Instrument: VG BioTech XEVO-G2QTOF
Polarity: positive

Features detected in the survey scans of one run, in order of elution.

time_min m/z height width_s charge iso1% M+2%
7.10 128.950 2.1e2 4 - - -
7.10 532.316 1.7e2 1 - - -
7.10 211.174 1.6e2 1 - - -
7.10 184.980 1.6e2 3 - - -
7.10 171.149 1.3e2 1 - - -
7.11 469.255 1.4e2 1 - - -
7.11 171.991 1.4e2 5 - - -
7.12 267.173 3.0e2 3 - - -
7.12 141.983 1.3e2 3 - - -
7.12 90.505 3.4e2 3 - - -
7.12 186.980 1.3e2 3 - - -
7.15 111.520 3.3e2 8 - - -
7.15 102.034 1.5e2 4 - - -
7.15 110.019 3.1e2 3 - - -
7.15 167.143 1.9e2 4 - - -
7.15 534.335 1.7e2 3 - - -
7.15 525.222 1.4e2 4 - - -
7.15 285.185 1.4e2 3 - - -
7.15 154.967 1.2e2 2 - - -
7.16 283.166 2.7e2 2 - - -
7.16 130.967 1.9e2 3 - - -
7.16 454.266 1.8e2 2 - - -
7.16 111.523 1.7e2 3 - - -
7.16 185.147 1.5e2 1 - - -
7.16 532.335 1.3e2 2 - - -
7.17 158.005 1.4e2 3 - - -
7.17 301.183 4.0e2 2 - - -
7.17 171.101 3.8e2 3 - - -
7.17 506.303 2.1e2 3 - - -
7.17 141.985 1.4e2 2 - - -
7.17 435.258 3.5e2 1 - - -
7.17 436.258 2.1e2 2 - - -
7.17 265.162 2.1e2 3 - - -
7.17 157.999 1.5e2 1 - - -
7.17 195.994 1.4e2 4 - - -
7.17 188.958 1.4e2 4 - - -
7.17 260.161 1.4e2 4 - - -
7.17 437.270 1.3e2 3 - - -
7.17 534.358 1.3e2 3 - - -
7.18 301.179 2.9e2 2 - - -
7.18 102.032 2.4e2 3 - - -
7.18 435.234 1.8e2 2 - - -
7.18 156.992 1.6e2 4 - - -
7.18 190.960 1.4e2 3 - - -
7.18 527.254 2.4e2 2 - - -
7.18 112.517 1.9e2 2 - - -
7.18 113.017 1.6e2 2 - - -
7.18 223.990 1.6e2 5 - - -
7.18 148.058 1.3e2 2 - - -
7.18 527.238 1.7e2 2 - - -
7.19 253.213 1.4e2 2 - - -
7.19 111.524 1.3e2 2 - - -
7.19 184.989 2.5e2 5 - - -
7.20 512.305 1.8e2 4 - - -
7.20 211.169 1.7e2 8 - - -
7.20 131.534 1.5e2 2 - - -
7.20 139.990 3.0e2 3 - - -
7.20 199.173 1.4e2 4 - - -
7.21 91.504 1.3e2 2 - - -
7.21 452.257 2.3e2 3 - - -
7.21 509.218 1.4e2 4 - - -
7.22 158.965 2.8e2 3 - - -
7.22 130.050 1.8e2 3 - - -
7.23 153.129 2.0e2 2 - - -
7.23 508.208 1.8e2 3 - - -
7.23 169.086 1.7e2 2 - - -
7.23 416.233 2.9e2 3 - - -
7.24 171.145 2.0e2 1 - - -
7.24 167.145 1.8e2 4 - - -
7.24 130.965 1.6e2 3 - - -
7.24 487.286 1.5e2 2 - - -
7.24 140.993 1.2e2 3 - - -
7.25 437.266 3.1e2 4 1 32 -
7.25 111.524 2.3e2 1 - - -
7.26 169.974 1.9e2 2 - - -
7.26 186.980 1.9e2 6 - - -
7.26 435.243 1.8e2 3 - - -
7.26 487.302 1.5e2 3 - - -
7.26 171.150 1.2e2 2 - - -
7.26 182.960 1.2e2 6 - - -
7.27 415.234 3.2e2 1 - - -
7.27 434.228 1.4e2 4 - - -
7.28 204.139 3.2e2 4 - - -
7.28 102.034 2.1e2 3 - - -
7.28 158.003 1.8e2 3 - - -
7.28 190.956 1.5e2 6 - - -
7.28 204.132 1.4e2 3 - - -
7.31 186.955 1.9e2 4 - - -
7.31 91.503 1.5e2 4 - - -
7.31 195.993 1.4e2 6 - - -
7.31 139.991 2.2e2 4 - - -
7.31 112.518 2.0e2 6 - - -
7.31 253.220 1.8e2 4 - - -
7.31 182.984 1.6e2 2 - - -
7.31 171.993 1.3e2 2 - - -
7.32 139.985 3.0e2 3 - - -
7.32 128.949 2.1e2 6 - - -
7.32 433.228 1.8e2 2 - - -
7.32 199.166 1.5e2 3 - - -
7.33 90.504 3.5e2 1 - - -
